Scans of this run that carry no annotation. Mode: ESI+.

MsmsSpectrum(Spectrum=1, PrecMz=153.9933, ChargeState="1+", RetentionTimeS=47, peak_mz=[71.9408, 89.9512, 112.9670, 130.0167, 130.9774, 131.0203], i=[582, 71, 1000, 98, 404, 111])

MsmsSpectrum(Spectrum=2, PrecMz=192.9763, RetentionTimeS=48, peak_mz=[107.9601, 111.0098, 128.0193, 129.0204, 146.0297, 147.0309, 151.9496, 152.0364, 169.9602], i=[1000, 51, 214, 632, 52, 169, 478, 45, 473])

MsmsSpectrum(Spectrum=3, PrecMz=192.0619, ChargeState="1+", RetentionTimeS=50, peak_mz=[100.0246, 110.0089, 128.0193, 146.0298, 151.0353, 174.0759], i=[46, 98, 1000, 260, 72, 44])

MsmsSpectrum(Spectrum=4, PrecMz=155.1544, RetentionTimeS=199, peak_mz=[72.9377, 73.0766, 90.9481, 113.9639, 131.9743, 155.1542], i=[304, 79, 96, 1000, 526, 535])

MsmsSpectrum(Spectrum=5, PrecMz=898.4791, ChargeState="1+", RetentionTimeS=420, peak_mz=[126.1277, 267.1754, 285.1875, 463.7129, 464.1628, 508.3385, 880.4716, 898.4797], i=[57, 54, 54, 28, 23, 25, 142, 1000])

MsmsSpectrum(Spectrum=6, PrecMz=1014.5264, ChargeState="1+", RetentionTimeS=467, peak_mz=[85.0286, 104.9630, 267.1752, 535.5380, 831.7676, 1014.5294], i=[69, 54, 141, 54, 69, 1000])

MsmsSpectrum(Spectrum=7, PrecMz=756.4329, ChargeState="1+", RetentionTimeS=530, peak_mz=[67.8964, 181.0499, 186.7785, 253.1952, 738.4239, 756.4318], i=[140, 118, 25, 34, 171, 1000])

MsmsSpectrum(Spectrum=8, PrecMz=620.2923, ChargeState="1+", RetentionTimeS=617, peak_mz=[97.0288, 167.0338, 221.0807, 289.1054, 317.1021, 335.1125, 353.1229], i=[285, 321, 1000, 145, 97, 382, 207])

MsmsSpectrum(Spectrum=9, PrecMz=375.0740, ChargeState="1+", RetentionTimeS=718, peak_mz=[51.0715, 83.0609, 229.1702, 265.1477, 267.1436, 301.1237, 303.1203, 335.9166, 337.1028, 337.1385, 339.0978, 375.0741], i=[7, 16, 34, 44, 14, 96, 113, 7, 60, 10, 161, 1000])

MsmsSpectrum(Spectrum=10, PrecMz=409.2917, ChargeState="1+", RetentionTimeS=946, peak_mz=[83.0606, 83.0857, 90.8696, 95.0857, 263.1326, 373.0569, 409.2950], i=[54, 19, 18, 29, 22, 55, 1000])

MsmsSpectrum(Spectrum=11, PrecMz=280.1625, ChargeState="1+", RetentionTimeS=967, peak_mz=[57.0706, 58.0740, 149.0234, 150.0267, 206.0894], i=[454, 160, 959, 1000, 41])

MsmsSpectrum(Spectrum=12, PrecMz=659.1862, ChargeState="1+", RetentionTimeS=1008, peak_mz=[499.1486, 526.1331, 599.1649, 630.1450, 659.1859], i=[71, 86, 832, 111, 1000])

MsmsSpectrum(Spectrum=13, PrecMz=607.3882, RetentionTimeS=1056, peak_mz=[209.1907, 210.1929, 474.2073, 512.3310, 519.2397, 547.2335, 579.2604], i=[91, 68, 47, 203, 369, 1000, 911])

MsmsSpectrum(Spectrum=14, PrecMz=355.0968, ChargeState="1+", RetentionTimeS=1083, peak_mz=[57.0706, 100.0760, 156.1383, 355.0965], i=[473, 100, 1000, 382])

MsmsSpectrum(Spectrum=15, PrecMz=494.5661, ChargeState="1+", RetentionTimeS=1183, peak_mz=[54.9207, 164.0963, 283.2632, 479.1303, 494.5658], i=[7, 6, 21, 7, 1000])

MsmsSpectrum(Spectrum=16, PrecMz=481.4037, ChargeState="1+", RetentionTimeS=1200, peak_mz=[81.0704, 93.0702, 95.0859, 107.0858, 109.1015, 119.0856, 121.1013, 123.1170, 133.1013, 135.1169, 145.1013, 147.1168, 149.1324, 159.1169, 161.1322, 173.1327, 187.1479, 189.1635, 201.1635, 203.1791, 463.3932, 481.4091], i=[331, 208, 569, 261, 506, 414, 314, 228, 238, 332, 193, 354, 200, 256, 249, 163, 173, 160, 182, 179, 401, 1000])

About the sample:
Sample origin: Solanum
MS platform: Q Exactive Plus
Preparation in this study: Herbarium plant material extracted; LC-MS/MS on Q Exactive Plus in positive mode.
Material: herbarium plant specimen
Method: positive mode, Q Exactive Plus
Study: RFA Herbarium Solanum samples 2018
MassIVE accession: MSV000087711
